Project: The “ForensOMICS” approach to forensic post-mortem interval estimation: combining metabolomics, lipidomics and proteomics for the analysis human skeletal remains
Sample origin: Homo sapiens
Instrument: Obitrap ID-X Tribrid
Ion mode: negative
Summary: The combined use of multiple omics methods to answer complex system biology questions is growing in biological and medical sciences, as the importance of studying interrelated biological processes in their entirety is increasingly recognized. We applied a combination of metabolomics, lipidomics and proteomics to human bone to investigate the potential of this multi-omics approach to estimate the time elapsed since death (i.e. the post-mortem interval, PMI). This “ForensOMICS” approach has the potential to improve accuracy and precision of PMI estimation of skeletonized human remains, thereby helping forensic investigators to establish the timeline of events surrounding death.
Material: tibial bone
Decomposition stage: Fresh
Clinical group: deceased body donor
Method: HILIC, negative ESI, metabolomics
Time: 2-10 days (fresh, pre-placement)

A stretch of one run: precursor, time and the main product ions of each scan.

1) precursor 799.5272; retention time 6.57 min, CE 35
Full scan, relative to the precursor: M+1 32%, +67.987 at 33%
96.9593/999, 112.9849/336, 139.9929/260, 163.8970/288, 172.8725/275, 218.9930/288, 312.1034/326, 327.2903/331, 343.1581/299, 362.7147/455, 513.9398/385, 514.5491/354, 756.7776/362, 795.9882/359

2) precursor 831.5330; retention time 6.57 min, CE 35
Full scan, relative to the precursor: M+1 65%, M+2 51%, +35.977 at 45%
95.0628/290, 119.9527/299, 148.9973/356, 187.9672/397, 194.0465/509, 245.0705/484, 286.0863/412, 405.9424/460, 579.6959/520, 665.8987/641, 774.3325/548, 786.4422/999, 819.2271/572

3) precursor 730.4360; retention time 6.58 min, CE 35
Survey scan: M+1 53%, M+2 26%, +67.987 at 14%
90.1274/144, 100.9333/176, 158.9754/122, 281.2493/207, 308.0420/131, 391.0488/126, 462.2859/290, 463.2900/541, 495.4309/138, 552.3363/218, 553.3404/780, 594.3820/243, 595.3879/613, 685.4390/999

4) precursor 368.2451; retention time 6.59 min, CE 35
82.0301/148, 91.0780/130, 125.9709/146, 179.9278/125, 199.1228/172, 224.0761/493, 238.1047/154, 296.0971/622, 302.3300/166, 324.0913/999

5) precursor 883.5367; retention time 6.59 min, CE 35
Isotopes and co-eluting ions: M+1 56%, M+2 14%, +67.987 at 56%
112.9848/999, 143.0116/234, 144.8294/222, 271.0677/270, 274.7120/267, 393.7809/349, 433.1987/317, 606.1763/302, 705.5012/324

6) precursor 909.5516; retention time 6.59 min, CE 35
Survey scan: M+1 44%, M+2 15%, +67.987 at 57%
112.9848/999, 185.8361/312, 322.8972/310, 345.7920/301, 382.8049/339, 443.8925/315, 448.6700/340, 449.4529/294, 613.5358/353, 713.5561/549, 759.4285/295

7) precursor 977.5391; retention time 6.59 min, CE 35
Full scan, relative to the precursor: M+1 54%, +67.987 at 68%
112.9849/999, 198.1988/617, 268.3302/564, 274.0340/637, 358.9118/762, 460.7534/634, 588.2631/648, 740.3925/688

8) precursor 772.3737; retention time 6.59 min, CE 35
90.0097/45, 100.9328/207, 113.0912/44, 115.9200/193, 121.9934/61, 158.9746/305, 161.1332/71, 179.9536/76, 255.2106/86, 462.2848/562, 594.3809/999, 687.2253/98, 726.4761/457

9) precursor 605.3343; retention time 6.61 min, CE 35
79.8775/114, 83.0790/112, 100.9330/999, 108.1116/104, 112.9848/126, 115.9199/545, 158.9745/874, 183.0438/112, 281.0564/112, 281.2470/197, 296.2019/104, 357.0196/117, 376.7943/121, 443.3518/119

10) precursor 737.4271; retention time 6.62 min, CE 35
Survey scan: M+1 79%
94.9007/126, 99.1362/112, 100.9329/884, 100.9355/113, 115.9200/395, 150.8103/190, 158.9743/999, 159.7995/176, 223.2455/206, 401.0298/243, 419.2589/262, 461.1572/241, 483.7110/234, 687.5405/391

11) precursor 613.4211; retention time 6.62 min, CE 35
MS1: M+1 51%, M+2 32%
85.9619/843, 89.9748/915, 145.0431/839, 227.7657/855, 248.3055/866, 295.0016/914, 432.8461/940, 496.2945/999

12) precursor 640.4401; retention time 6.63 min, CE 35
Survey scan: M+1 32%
114.9329/913, 121.8544/982, 135.1100/971, 231.0260/909, 254.1946/984, 447.9280/937, 496.2046/933, 607.1060/999

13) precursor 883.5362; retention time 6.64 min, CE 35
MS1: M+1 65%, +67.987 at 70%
93.0262/388, 94.8584/383, 112.9852/669, 160.0882/735, 160.1950/711, 295.7908/923, 565.0867/843, 658.4835/923, 679.0058/999

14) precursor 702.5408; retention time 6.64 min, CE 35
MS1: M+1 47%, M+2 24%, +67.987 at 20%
89.8839/70, 147.0534/76, 152.9957/69, 164.9657/75, 285.3524/66, 355.1640/69, 426.0582/78, 702.5470/999

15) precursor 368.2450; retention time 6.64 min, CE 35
83.8671/208, 103.9313/195, 156.9973/282, 199.0442/339, 210.0746/214, 220.2691/200, 224.0758/937, 226.0186/213, 237.2529/226, 266.1610/179, 268.0655/411, 296.0962/540, 324.0913/999

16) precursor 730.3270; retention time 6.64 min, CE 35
100.9335/179, 158.9754/131, 180.0754/56, 360.0036/54, 375.2392/134, 440.3769/77, 447.2779/65, 462.2876/820, 552.3384/545, 554.3156/62, 594.3856/557, 603.1548/62, 684.4352/999

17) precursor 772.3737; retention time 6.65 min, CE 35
100.9329/249, 115.9199/193, 142.0648/73, 158.9744/496, 253.8405/78, 292.7898/89, 320.0864/88, 375.2370/148, 462.2841/626, 489.3221/81, 578.7444/82, 594.3810/999, 632.7235/90, 726.4775/565

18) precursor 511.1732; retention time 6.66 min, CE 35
102.9562/795, 112.9849/355, 120.8687/155, 123.0575/183, 134.0596/170, 151.2000/169, 236.9553/193, 238.9301/529, 315.0603/252, 333.0718/999, 465.1679/866

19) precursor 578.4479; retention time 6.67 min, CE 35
181.0857/601, 182.0892/361, 200.9518/222, 451.3769/256, 452.3798/999

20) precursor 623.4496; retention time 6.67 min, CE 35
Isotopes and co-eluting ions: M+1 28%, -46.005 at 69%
76.2760/90, 85.6479/66, 88.3437/77, 139.0606/68, 140.7568/74, 151.8742/72, 173.4069/999, 367.4784/76, 395.5545/77

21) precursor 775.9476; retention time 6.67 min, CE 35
107.8867/64, 168.0420/155, 247.1701/90, 257.1923/106, 290.0859/125, 405.9873/123, 714.5629/154, 715.5635/999, 775.9480/623

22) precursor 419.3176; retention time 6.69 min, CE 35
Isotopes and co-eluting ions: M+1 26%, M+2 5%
89.0238/999, 110.1418/197, 148.9558/472, 154.2037/208, 182.1604/214, 216.9433/268, 241.9484/252, 321.7172/220, 357.2810/739

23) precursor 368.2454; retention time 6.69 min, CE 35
71.0721/164, 199.0440/228, 224.0760/420, 268.0655/224, 296.0967/795, 324.0913/999

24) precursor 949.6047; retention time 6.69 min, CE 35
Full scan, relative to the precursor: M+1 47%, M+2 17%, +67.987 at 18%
137.9050/163, 167.8808/188, 241.2152/554, 277.0767/205, 278.0772/190, 281.2467/999, 321.2181/173, 397.1299/225, 606.9037/198, 856.4441/245, 873.7074/192

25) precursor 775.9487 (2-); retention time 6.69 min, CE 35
173.4030/999, 173.4122/156, 290.0865/164, 339.3257/99, 342.6704/88, 382.6424/106, 469.9702/89, 528.5833/107, 581.1829/131, 628.0825/116, 716.5682/174, 775.9483/642, 803.4688/97, 962.3414/102

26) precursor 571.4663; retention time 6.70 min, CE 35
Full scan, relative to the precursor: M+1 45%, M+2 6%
111.1221/377, 173.0201/418, 392.2340/460, 393.2324/610, 473.4859/362, 484.2517/410, 496.5717/388, 525.3301/999

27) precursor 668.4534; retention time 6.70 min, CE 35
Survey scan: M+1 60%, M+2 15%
100.9330/999, 112.9851/108, 115.9200/454, 158.9745/852, 171.9128/68, 405.7405/70, 407.2578/81, 510.4020/66

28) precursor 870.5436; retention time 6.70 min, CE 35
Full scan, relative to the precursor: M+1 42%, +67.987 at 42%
105.8850/256, 112.9848/999, 120.0875/290, 175.1745/422, 180.8044/403, 489.7000/463, 599.3574/484

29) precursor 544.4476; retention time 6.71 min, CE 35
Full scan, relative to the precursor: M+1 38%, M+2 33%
76.0285/65, 129.8583/66, 240.8759/71, 268.1212/69, 394.9467/69, 462.2829/93, 480.2953/723, 498.3056/999, 544.4467/123

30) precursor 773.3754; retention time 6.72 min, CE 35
100.9329/84, 115.9199/36, 158.9747/54, 168.0420/147, 223.1708/42, 339.1525/44, 352.1733/41, 462.2859/77, 463.2850/80, 469.1000/46, 498.3058/47, 595.3816/129, 713.5573/999, 727.4804/130

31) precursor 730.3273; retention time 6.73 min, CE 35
100.9337/228, 115.9207/64, 155.1714/59, 158.9757/255, 183.9157/57, 243.1477/58, 274.1018/65, 375.2399/171, 447.2787/94, 462.2881/733, 552.3382/765, 594.3853/601, 684.4354/999, 700.2652/68

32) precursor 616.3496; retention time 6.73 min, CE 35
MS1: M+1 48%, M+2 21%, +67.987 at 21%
87.8935/92, 106.0527/84, 232.0701/73, 234.7894/94, 320.0490/88, 376.2401/88, 463.2864/188, 480.2954/273, 481.2975/999, 571.3461/787, 573.7822/83, 609.2254/92

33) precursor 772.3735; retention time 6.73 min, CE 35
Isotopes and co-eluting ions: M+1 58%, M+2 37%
100.9329/289, 115.9198/173, 129.8962/58, 158.9744/320, 216.9831/69, 261.9379/70, 350.7214/75, 354.6902/77, 365.7034/70, 375.2367/114, 462.2841/696, 594.3809/999, 650.0463/95, 726.4777/524

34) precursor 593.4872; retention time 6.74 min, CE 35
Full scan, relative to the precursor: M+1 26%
84.0086/999, 101.9103/174, 172.1269/180, 251.2751/179, 271.9197/241, 277.1432/508, 280.2632/250, 341.6756/186, 369.3003/220, 372.4307/182, 465.4594/212, 508.4714/249, 547.4355/214

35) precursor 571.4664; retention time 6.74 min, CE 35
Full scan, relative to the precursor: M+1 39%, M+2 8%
101.9513/800, 206.9433/877, 256.7459/999, 491.5254/913

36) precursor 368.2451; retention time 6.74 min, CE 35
80.8911/167, 119.0590/154, 123.9241/139, 199.0445/293, 224.0758/441, 296.0966/576, 301.1154/155, 301.2046/160, 324.0915/999

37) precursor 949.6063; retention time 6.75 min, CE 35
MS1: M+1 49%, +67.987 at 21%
148.8085/207, 241.2161/732, 281.2467/999, 333.8796/243, 361.0916/256, 379.1234/290, 397.1330/353, 533.6733/252, 568.1564/237, 645.6826/261, 661.3791/427, 811.9055/316, 862.0237/260, 947.8199/318

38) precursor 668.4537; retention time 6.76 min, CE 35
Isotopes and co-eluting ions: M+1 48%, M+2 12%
99.9251/22, 100.9330/896, 115.9201/557, 116.9279/21, 158.9747/999

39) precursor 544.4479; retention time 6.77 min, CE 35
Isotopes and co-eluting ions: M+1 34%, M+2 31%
105.9425/67, 121.9863/51, 184.0424/108, 279.9871/47, 305.1903/50, 340.2461/48, 348.7896/49, 375.2384/128, 391.2330/91, 462.2865/58, 480.2953/615, 498.3057/999, 544.4483/390

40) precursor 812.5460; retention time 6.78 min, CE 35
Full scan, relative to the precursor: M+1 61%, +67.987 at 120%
94.0697/204, 98.0312/263, 108.9461/283, 112.9848/999, 160.8565/359, 198.9352/337, 239.7631/402, 265.2097/418, 298.1412/430, 323.6938/468, 411.0135/439, 420.3087/479, 530.3177/457, 756.2184/527

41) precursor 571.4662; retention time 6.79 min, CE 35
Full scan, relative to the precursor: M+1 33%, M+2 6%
76.9487/440, 132.0882/513, 200.0308/500, 208.9659/499, 377.0421/431, 388.1787/457, 392.2351/509, 393.2314/999, 447.0339/462, 525.3284/871

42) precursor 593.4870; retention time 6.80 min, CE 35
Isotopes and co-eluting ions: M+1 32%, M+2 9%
84.0085/999, 85.0002/325, 87.9546/294, 100.8565/288, 105.9007/327, 109.9595/255, 142.0131/316, 352.9383/354, 355.2142/390, 391.1655/314, 457.9098/294, 508.4726/448, 521.9625/316

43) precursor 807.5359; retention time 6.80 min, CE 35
102.9560/394, 153.1071/111, 240.0747/110, 247.2478/131, 321.3306/143, 618.1754/156, 627.5215/165, 628.5179/209, 629.3248/401, 629.5205/999, 689.5551/290, 750.6894/150, 761.4200/576, 761.6166/740

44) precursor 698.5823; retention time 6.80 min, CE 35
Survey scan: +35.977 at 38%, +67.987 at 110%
89.1128/852, 99.1356/859, 105.9249/983, 150.8430/939, 250.2657/934, 259.8743/933, 352.8337/932, 525.1786/961, 655.9734/999

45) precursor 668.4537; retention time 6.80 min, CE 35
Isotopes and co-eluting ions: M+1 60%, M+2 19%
100.9330/725, 115.9201/390, 158.9747/999, 188.8672/32, 647.1932/32, 665.4283/33

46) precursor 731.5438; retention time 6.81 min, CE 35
92.9761/62, 101.0741/62, 113.0241/72, 158.9749/66, 268.8815/71, 376.2408/102, 462.2872/369, 463.2902/470, 552.3389/186, 553.3408/730, 595.3875/566, 614.0947/61, 677.3185/60, 685.4380/999

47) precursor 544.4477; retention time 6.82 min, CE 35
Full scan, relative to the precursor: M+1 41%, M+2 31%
184.0427/55, 193.9397/45, 224.1705/48, 232.0192/42, 285.2285/45, 343.9682/50, 375.2371/161, 391.2324/92, 474.1402/43, 480.2952/642, 498.3058/999, 544.4479/70

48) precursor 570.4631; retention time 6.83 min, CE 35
194.1093/138, 391.2307/320, 392.2350/999, 410.3486/158, 480.2957/294, 524.3306/600, 570.4638/345

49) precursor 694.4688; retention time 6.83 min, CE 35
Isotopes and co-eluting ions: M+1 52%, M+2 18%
90.8941/57, 100.9329/983, 108.0628/45, 115.9199/453, 153.0565/45, 158.9744/999, 251.2731/51, 259.2571/46, 263.2633/43, 409.7675/45, 553.7457/59, 648.3415/62, 649.7734/51

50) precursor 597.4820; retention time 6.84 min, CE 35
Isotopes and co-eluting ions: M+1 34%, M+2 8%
75.8113/95, 80.3344/86, 100.9654/76, 123.3971/99, 131.5081/98, 173.4058/999, 177.3771/83, 204.4306/87, 367.9249/108

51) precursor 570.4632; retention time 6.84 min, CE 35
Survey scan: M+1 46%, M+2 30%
171.7978/293, 320.6845/293, 344.2806/325, 480.2944/587, 508.3232/497, 526.3338/999

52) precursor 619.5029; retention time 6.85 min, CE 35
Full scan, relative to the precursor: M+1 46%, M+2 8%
84.0085/999, 165.9902/228, 182.9565/212, 292.7693/218, 293.9110/212, 307.8080/241, 483.2981/521, 534.4875/620, 573.3449/430

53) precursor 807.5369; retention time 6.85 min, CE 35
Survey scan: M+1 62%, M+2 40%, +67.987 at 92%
102.9561/449, 186.8280/143, 207.1741/138, 304.7635/161, 432.8032/155, 491.1102/176, 498.6757/158, 542.8940/163, 627.5180/222, 628.5192/297, 629.5204/675, 689.5575/428, 761.4200/827, 761.6166/999

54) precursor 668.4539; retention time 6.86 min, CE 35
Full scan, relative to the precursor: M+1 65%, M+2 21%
79.9009/332, 100.9329/999, 115.9197/352, 149.9469/299, 158.9749/917, 414.7196/310, 482.5707/289

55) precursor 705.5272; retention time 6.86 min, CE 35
243.0866/807, 421.1570/999, 433.3640/933, 702.5900/914

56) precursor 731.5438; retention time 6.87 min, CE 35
89.9008/62, 100.9335/128, 259.3226/63, 312.3344/63, 375.2405/96, 462.2876/400, 463.2895/701, 503.1874/67, 552.3373/212, 553.3405/594, 594.3849/109, 595.3876/547, 685.4380/999

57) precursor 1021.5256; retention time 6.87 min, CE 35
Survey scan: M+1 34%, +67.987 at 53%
112.9849/999, 170.1323/202, 180.9719/557, 195.7805/230, 208.2272/192, 248.9582/533, 268.6996/230, 326.7148/211, 329.8284/229, 356.2557/237, 449.8165/210, 463.9023/226, 562.2325/224, 909.0563/268

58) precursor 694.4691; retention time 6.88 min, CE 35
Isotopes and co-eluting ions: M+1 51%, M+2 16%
99.9250/21, 100.9329/999, 115.9199/719, 158.9745/913

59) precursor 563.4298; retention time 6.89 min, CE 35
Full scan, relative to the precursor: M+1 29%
86.0895/131, 100.9326/137, 101.0600/133, 106.0532/115, 139.0755/408, 167.0699/201, 183.1385/141, 186.1357/145, 246.1518/113, 281.1406/114, 291.0247/147, 323.8752/112, 461.3598/254, 563.4295/999

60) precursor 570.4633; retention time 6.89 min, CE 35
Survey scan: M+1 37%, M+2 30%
256.3049/159, 391.2326/353, 392.2348/945, 422.2184/158, 441.9850/145, 480.2947/191, 524.3290/486, 570.4629/999

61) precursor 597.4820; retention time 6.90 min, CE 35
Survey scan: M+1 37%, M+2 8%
98.0789/862, 98.1015/790, 105.8749/874, 105.8803/999, 122.9389/924, 175.0231/856, 370.0680/906, 476.9280/828, 546.4353/905

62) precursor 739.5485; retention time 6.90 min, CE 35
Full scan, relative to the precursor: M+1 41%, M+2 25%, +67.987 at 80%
84.1046/50, 98.1177/64, 112.9769/97, 124.1647/86, 131.0152/76, 156.0518/109, 168.0418/205, 221.1538/113, 226.8380/118, 241.8259/120, 255.1760/103, 618.6907/125, 689.5569/999

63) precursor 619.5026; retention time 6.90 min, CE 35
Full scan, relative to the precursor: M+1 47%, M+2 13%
84.0085/999, 101.1196/370, 147.9128/310, 173.1756/339, 243.1289/432, 245.9751/328, 534.4856/794, 573.3430/411

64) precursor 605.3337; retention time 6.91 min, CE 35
91.8888/112, 99.9249/126, 100.9330/999, 110.0449/113, 115.9200/589, 137.0215/131, 137.1211/123, 158.9746/895, 217.8995/126, 271.3084/135, 361.8817/126, 387.7820/137, 393.2164/128

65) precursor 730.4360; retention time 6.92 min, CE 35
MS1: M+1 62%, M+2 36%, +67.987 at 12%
110.0065/92, 117.8959/95, 119.1439/110, 119.8625/88, 129.8365/95, 176.9645/121, 201.1161/125, 305.7452/136, 392.3850/147, 463.2857/318, 464.2845/530, 554.3351/535, 596.3828/367, 686.4319/999

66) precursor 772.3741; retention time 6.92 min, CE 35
100.9328/275, 114.0310/71, 115.9200/180, 135.0596/86, 153.1168/70, 158.9745/196, 185.9024/80, 201.9447/85, 203.9406/91, 259.0305/91, 291.3100/98, 462.2842/937, 594.3807/999, 726.4785/565

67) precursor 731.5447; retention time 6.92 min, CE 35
100.9335/126, 138.0930/87, 245.1030/83, 352.3564/87, 448.2831/104, 462.2873/345, 463.2899/611, 552.3396/144, 553.3416/627, 567.5446/90, 578.6981/78, 595.3872/572, 596.3968/80, 685.4383/999

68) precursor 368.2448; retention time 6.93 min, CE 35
85.0470/182, 132.0465/151, 183.9097/172, 197.9078/173, 224.0759/673, 249.8021/163, 268.0647/334, 296.0963/493, 308.8637/161, 324.0919/999

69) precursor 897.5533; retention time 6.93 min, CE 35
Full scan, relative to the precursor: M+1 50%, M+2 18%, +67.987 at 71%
98.8534/153, 102.9657/148, 112.9848/999, 119.0606/173, 145.9258/199, 183.9474/232, 193.1396/246, 195.8783/265, 243.1560/250, 530.6154/261, 560.6970/280, 649.8935/378, 701.5562/865, 761.4148/368

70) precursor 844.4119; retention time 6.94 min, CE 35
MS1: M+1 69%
92.9876/295, 100.9328/467, 104.8636/340, 115.9197/380, 134.0429/424, 158.9747/999, 172.0251/530, 228.2657/584, 240.7838/587, 253.0699/577, 693.0852/693

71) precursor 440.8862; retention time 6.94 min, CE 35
82.0308/157, 113.1352/152, 174.9550/999, 213.2229/131, 304.9125/879, 305.9683/151, 331.3333/146, 371.2024/154

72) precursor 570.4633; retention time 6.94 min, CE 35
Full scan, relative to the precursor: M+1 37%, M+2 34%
136.0607/151, 146.9601/152, 206.7638/147, 232.7819/165, 295.7582/178, 321.0490/169, 333.2796/174, 375.2385/164, 391.2331/335, 392.2344/999, 480.2940/201, 524.3307/544, 560.3766/163, 570.4606/195

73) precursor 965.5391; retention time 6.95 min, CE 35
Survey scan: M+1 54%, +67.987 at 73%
99.1319/263, 103.8684/352, 112.9851/999, 150.9736/399, 237.2343/469, 266.7963/491, 268.9192/522, 341.2787/534, 701.5570/641, 751.7860/650

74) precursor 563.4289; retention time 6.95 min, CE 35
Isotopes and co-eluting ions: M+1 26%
78.1006/204, 131.8754/244, 139.0757/338, 146.9234/215, 158.9746/368, 496.3293/227, 563.4304/999

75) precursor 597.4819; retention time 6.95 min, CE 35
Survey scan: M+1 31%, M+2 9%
173.2153/742, 264.8385/816, 266.0448/786, 310.2722/999, 353.8535/815, 489.1209/883, 496.0170/726, 532.0383/846, 552.4962/962, 558.2999/822, 588.6097/736

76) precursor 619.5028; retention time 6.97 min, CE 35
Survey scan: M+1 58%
89.9434/999, 179.8654/775, 225.0235/884, 268.2227/914, 290.2308/759, 374.3551/850

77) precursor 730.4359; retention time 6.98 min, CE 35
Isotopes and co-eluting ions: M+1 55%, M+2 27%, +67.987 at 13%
226.9277/119, 329.8133/144, 391.2478/157, 407.7917/179, 462.2850/382, 463.2849/214, 464.2849/290, 554.3354/808, 595.9774/162, 596.2781/183, 596.3800/425, 686.4316/999, 710.4741/155, 715.0350/175

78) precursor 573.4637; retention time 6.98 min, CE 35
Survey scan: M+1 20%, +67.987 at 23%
78.0957/894, 87.9729/960, 206.9382/965, 216.8774/999, 256.2644/865, 382.4288/929, 529.3497/941

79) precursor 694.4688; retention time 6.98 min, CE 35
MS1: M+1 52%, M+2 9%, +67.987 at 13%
83.0783/104, 100.9329/994, 115.9199/687, 154.1462/86, 158.9743/999, 257.9993/86, 338.8943/83, 418.7639/98, 457.0602/94, 540.8406/87, 588.1003/90, 592.4909/81, 597.0482/80, 648.5348/126

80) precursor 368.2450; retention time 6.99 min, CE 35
64.0190/180, 75.0487/171, 191.1072/157, 199.1748/165, 224.0757/585, 296.0965/553, 324.0914/999

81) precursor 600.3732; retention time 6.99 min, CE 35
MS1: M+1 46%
78.0138/497, 147.0520/465, 154.0867/510, 168.1926/532, 191.9457/517, 233.7939/530, 249.1902/519, 480.2946/697, 554.3237/773, 554.3661/999

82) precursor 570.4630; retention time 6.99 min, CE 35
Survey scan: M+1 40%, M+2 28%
79.1066/202, 191.9070/199, 207.8056/203, 286.3452/208, 300.7306/226, 391.2325/684, 392.2340/999, 480.2962/303, 524.3322/730, 533.0361/230

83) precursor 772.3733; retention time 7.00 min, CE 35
100.9328/277, 115.9203/70, 158.9743/215, 249.1450/69, 299.2274/65, 340.7425/75, 375.2395/102, 438.0016/74, 462.2844/894, 508.8191/79, 594.3804/999, 604.0002/65, 726.4774/624, 729.6300/80

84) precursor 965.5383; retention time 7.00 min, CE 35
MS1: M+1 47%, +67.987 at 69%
112.9848/999, 155.1296/376, 155.8579/340, 185.0288/331, 263.2030/405, 363.3336/431, 534.2275/443

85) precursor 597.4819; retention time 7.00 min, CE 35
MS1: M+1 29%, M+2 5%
77.0302/913, 106.9199/797, 177.0979/739, 230.9296/907, 308.7816/999, 310.2736/803

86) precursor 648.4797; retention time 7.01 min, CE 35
80.8903/209, 99.0231/202, 105.9917/217, 112.9848/999, 304.7270/203, 462.3394/248, 480.2966/497, 542.2601/229

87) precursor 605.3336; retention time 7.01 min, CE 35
99.9252/144, 100.9330/930, 115.9200/641, 117.9193/108, 149.0822/128, 152.0891/131, 158.9745/999, 250.7988/116, 254.7489/137, 288.3188/127, 304.8220/154

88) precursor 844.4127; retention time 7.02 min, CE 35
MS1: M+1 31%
97.0987/205, 100.9327/396, 106.1260/204, 115.9198/239, 146.9577/329, 158.9743/999, 181.0770/317, 225.0636/406, 266.1458/421, 270.1207/393, 315.0454/381, 771.5132/429

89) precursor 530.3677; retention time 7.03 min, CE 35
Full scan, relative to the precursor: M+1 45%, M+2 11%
75.9908/481, 84.0086/999, 113.9987/402, 174.9561/736, 179.1373/448, 198.1783/410, 203.9675/414, 367.1546/446, 388.9478/472, 487.3156/562, 500.5254/485

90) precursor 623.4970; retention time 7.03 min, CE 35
97.0895/935, 193.8573/917, 335.4020/976, 431.6652/999

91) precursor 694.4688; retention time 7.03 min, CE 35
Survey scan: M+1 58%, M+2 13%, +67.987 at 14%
87.9329/88, 88.0828/98, 100.9328/946, 115.9198/502, 141.0464/109, 158.9743/999, 202.7710/104, 219.0754/99, 275.7352/89, 340.7346/88, 564.3289/96, 579.8062/106, 630.5159/116, 648.5309/106
